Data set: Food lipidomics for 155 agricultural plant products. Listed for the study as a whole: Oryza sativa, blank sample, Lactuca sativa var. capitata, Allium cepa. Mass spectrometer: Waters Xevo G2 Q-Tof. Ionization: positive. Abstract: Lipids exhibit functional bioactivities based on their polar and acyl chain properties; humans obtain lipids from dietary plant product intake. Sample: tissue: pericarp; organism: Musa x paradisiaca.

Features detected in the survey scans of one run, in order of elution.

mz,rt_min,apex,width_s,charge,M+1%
752.5856,6.85,3.5e2,5,-,-
203.1815,6.85,3.0e2,2,-,-
749.6206,6.86,7.5e2,2,-,-
813.6917,6.86,6.7e2,1,-,-
734.5797,6.86,5.6e2,1,-,-
1039.8025,6.86,5.0e2,2,-,-
125.1061,6.86,4.0e2,2,-,-
685.6175,6.86,3.8e2,3,-,-
868.7153,6.86,3.2e2,2,-,-
927.7347,6.86,1.6e3,7,1,42
789.5296,6.86,8.7e2,2,-,-
1052.8631,6.86,6.7e2,2,-,-
949.7544,6.86,5.6e2,2,-,-
139.1231,6.86,4.5e2,2,-,-
875.7427,6.86,3.3e2,6,-,-
768.7162,6.86,3.0e2,3,-,-
884.7194,6.87,1.2e3,1,-,-
589.5288,6.87,6.9e2,1,-,-
660.6238,6.87,5.3e2,6,1,66
908.2665,6.87,5.2e2,3,-,-
129.1039,6.87,4.3e2,1,-,-
768.6777,6.87,3.9e2,2,-,-
692.6440,6.87,3.3e2,1,-,-
778.6326,6.87,3.0e2,3,-,-
493.4997,6.87,1.4e3,3,-,-
571.5100,6.87,9.2e2,2,-,-
906.2619,6.87,7.4e2,2,-,-
1035.8244,6.87,6.6e2,5,-,-
898.7312,6.87,9.5e2,4,-,-
907.2449,6.87,7.6e2,4,-,-
858.7022,6.87,5.4e2,4,-,-
882.6737,6.87,4.9e2,3,-,-
872.7197,6.87,4.9e2,3,-,-
714.4913,6.87,4.6e2,3,-,-
716.5243,6.87,4.3e2,4,-,-
739.6507,6.87,3.9e2,2,-,-
730.6315,6.87,3.8e2,3,-,-
729.6187,6.87,2.8e2,2,-,-
691.5050,6.88,8.3e2,3,-,-
907.2778,6.88,3.5e2,3,-,-
854.7304,6.88,2.9e2,5,-,-
1034.8228,6.88,9.2e2,2,-,-
689.6251,6.88,6.6e2,1,-,-
766.6500,6.88,6.0e2,3,-,-
712.5073,6.88,4.2e2,1,-,-
681.5859,6.88,3.1e2,3,-,-
251.1890,6.88,3.0e2,2,-,-
169.1350,6.89,7.6e2,6,-,-
687.6058,6.89,5.6e2,5,-,-
207.1610,6.89,5.0e2,3,-,-
752.6088,6.89,3.9e2,3,-,-
866.6577,6.90,9.9e2,3,-,-
780.6803,6.90,4.7e2,3,-,-
868.7008,6.90,3.5e2,2,-,-
757.5565,6.90,4.4e2,2,-,-
295.2248,6.90,3.9e2,2,-,-
922.6946,6.90,3.8e2,1,-,-
199.1713,6.90,3.3e2,6,-,-
695.4765,6.90,2.9e2,3,-,-
750.6074,6.91,1.1e3,2,-,-
923.6858,6.91,9.1e2,1,-,-
712.4875,6.91,5.4e2,3,-,-
1465.9995,6.91,5.1e2,1,-,-
690.6235,6.91,3.6e2,2,-,-
780.6567,6.91,3.6e2,6,-,-
128.1014,6.91,3.5e2,2,-,-
684.6135,6.91,3.5e2,2,-,-
692.5293,6.91,3.2e2,4,-,-
493.5118,6.91,1.1e3,3,-,-
558.5290,6.91,9.6e2,2,-,-
926.7372,6.91,7.5e2,2,-,-
716.5367,6.91,4.4e2,4,-,-
617.5920,6.91,4.0e2,2,-,-
277.2172,6.91,4.0e2,1,-,-
630.5793,6.91,3.5e2,3,-,-
510.5271,6.92,1.2e3,4,1,38
188.9567,6.92,1.1e3,15,-,-
425.3727,6.92,9.1e2,2,-,-
392.2722,6.92,3.6e2,2,-,-
571.5197,6.92,3.5e2,2,-,-
573.4958,6.92,3.4e2,2,-,-
167.0328,6.92,3.4e2,3,-,-
588.5481,6.92,1.1e3,2,-,-
297.2659,6.92,1.0e3,1,-,-
301.2175,6.92,7.3e2,1,-,-
1200.9172,6.92,4.4e2,3,-,-
822.6506,6.93,8.2e2,3,-,-
410.3801,6.93,7.7e2,3,-,-
279.1638,6.93,5.7e2,2,-,-
586.5444,6.93,4.7e2,2,-,-
687.5969,6.93,3.8e2,2,-,-
775.6730,6.93,1.2e3,2,-,-
190.9543,6.93,9.6e2,2,-,-
720.6178,6.93,8.8e2,3,-,-
926.7223,6.93,7.7e2,2,-,-
423.4085,6.93,7.3e2,3,-,-
736.6978,6.93,7.0e2,5,-,-
824.6569,6.93,5.6e2,3,-,-
759.6030,6.93,4.3e2,2,-,-
692.5141,6.93,3.6e2,4,-,-
872.5800,6.93,3.0e2,3,-,-
736.6779,6.93,1.2e3,2,-,-
720.6415,6.93,9.3e2,2,-,-
149.0257,6.93,6.8e2,2,-,-
688.5005,6.93,6.6e2,2,-,-
886.7601,6.93,6.1e2,3,-,-
411.3597,6.93,5.1e2,2,-,-
749.6008,6.93,5.1e2,1,-,-
689.4907,6.93,4.7e2,4,-,-
729.6284,6.93,4.2e2,2,-,-
876.7488,6.93,3.1e2,2,-,-
865.6489,6.94,1.7e3,1,-,-
750.5955,6.94,1.1e3,3,-,-
736.6540,6.94,7.7e2,2,-,-
887.7557,6.94,6.9e2,7,-,-
779.6751,6.94,6.4e2,3,-,-
392.2855,6.94,5.6e2,2,-,-
714.6713,6.94,5.4e2,2,-,-
644.6023,6.94,4.9e2,3,-,-
824.6933,6.94,4.6e2,2,-,-
151.1235,6.94,4.5e2,2,-,-
791.6545,6.94,1.7e3,6,1,64
898.7253,6.94,1.1e3,10,-,-
780.5541,6.94,7.2e2,1,-,-
831.6520,6.94,3.7e2,4,-,-
1441.9902,6.94,3.1e2,2,-,-
425.3775,6.95,1.5e3,4,-,-
757.6392,6.95,8.9e2,2,-,-
900.7504,6.95,4.7e2,2,-,-
167.0359,6.95,4.2e2,2,-,-
896.7446,6.95,3.3e2,3,-,-
781.6852,6.95,3.2e2,1,-,-
410.3923,6.95,3.1e2,3,-,-
811.7505,6.95,3.0e2,3,-,-
762.6853,6.95,6.1e2,2,-,-
585.5284,6.95,5.4e2,1,-,-
712.4933,6.95,4.8e2,3,-,-
927.7261,6.96,7.9e2,2,-,-
183.1499,6.96,5.2e2,3,-,-
171.1470,6.96,5.0e2,1,-,-
207.1587,6.96,4.4e2,2,-,-
808.6769,6.96,3.3e2,2,-,-
720.6300,6.96,1.4e3,4,-,-
494.5058,6.96,8.9e2,5,-,-
874.7485,6.96,8.1e2,5,-,-
888.7541,6.96,5.5e2,3,-,-
1471.9639,6.96,3.9e2,5,-,-
871.6815,6.96,3.6e2,3,-,-
886.7435,6.97,1.1e3,2,-,-
188.9609,6.97,1.1e3,3,-,-
543.4999,6.97,7.6e2,1,-,-
868.7425,6.97,4.5e2,2,-,-
872.7081,6.97,3.8e2,6,-,-
125.1076,6.97,3.7e2,6,-,-
791.6688,6.97,1.4e3,2,-,-
1467.0307,6.97,1.4e3,3,-,-
847.2990,6.97,1.1e3,1,-,-
780.6872,6.97,5.5e2,2,-,-
756.5468,6.97,5.4e2,2,-,-
778.6641,6.97,5.3e2,1,-,-
867.7055,6.97,4.5e2,2,-,-
759.5648,6.97,3.5e2,2,-,-
795.6968,6.97,3.4e2,1,-,-
1467.0099,6.97,1.4e3,11,1,92
899.7272,6.97,9.0e2,2,-,-
716.5172,6.97,6.9e2,3,-,-
776.6980,6.97,6.5e2,2,-,-
128.1046,6.97,3.9e2,2,-,-
749.6641,6.97,3.6e2,2,-,-
423.3984,6.98,1.2e3,6,-,-
544.4932,6.98,8.6e2,2,-,-
338.3420,6.98,6.4e2,7,-,-
689.5925,6.98,6.0e2,1,-,-
850.2810,6.98,4.5e2,3,-,-
751.5940,6.98,4.5e2,2,-,-
519.5107,6.98,1.4e3,3,-,-
736.6681,6.98,9.4e2,2,-,-
151.1205,6.98,6.5e2,2,-,-
849.2915,6.98,5.2e2,4,-,-
711.6288,6.98,4.9e2,1,-,-
392.2948,6.98,4.5e2,1,-,-
848.7628,6.98,4.1e2,2,-,-
877.7128,6.98,3.0e2,2,-,-
760.5821,6.98,3.0e2,5,-,-
886.7249,6.99,1.8e3,5,-,-
565.5209,6.99,1.5e3,1,1,41
806.7315,6.99,8.5e2,3,-,-
812.7041,6.99,7.3e2,1,-,-
794.6865,6.99,6.5e2,5,-,-
494.4881,6.99,5.5e2,4,-,-
770.7250,6.99,4.9e2,4,-,-
712.5003,6.99,4.4e2,6,-,-
823.6855,6.99,3.8e2,3,-,-
778.6850,6.99,3.2e2,6,-,-
724.6676,6.99,1.8e3,1,-,-
846.2900,6.99,1.5e3,6,-,-
543.4907,6.99,1.1e3,9,-,-
129.1027,6.99,4.7e2,5,-,-
714.6427,6.99,4.1e2,5,-,-
855.5308,6.99,4.0e2,2,-,-
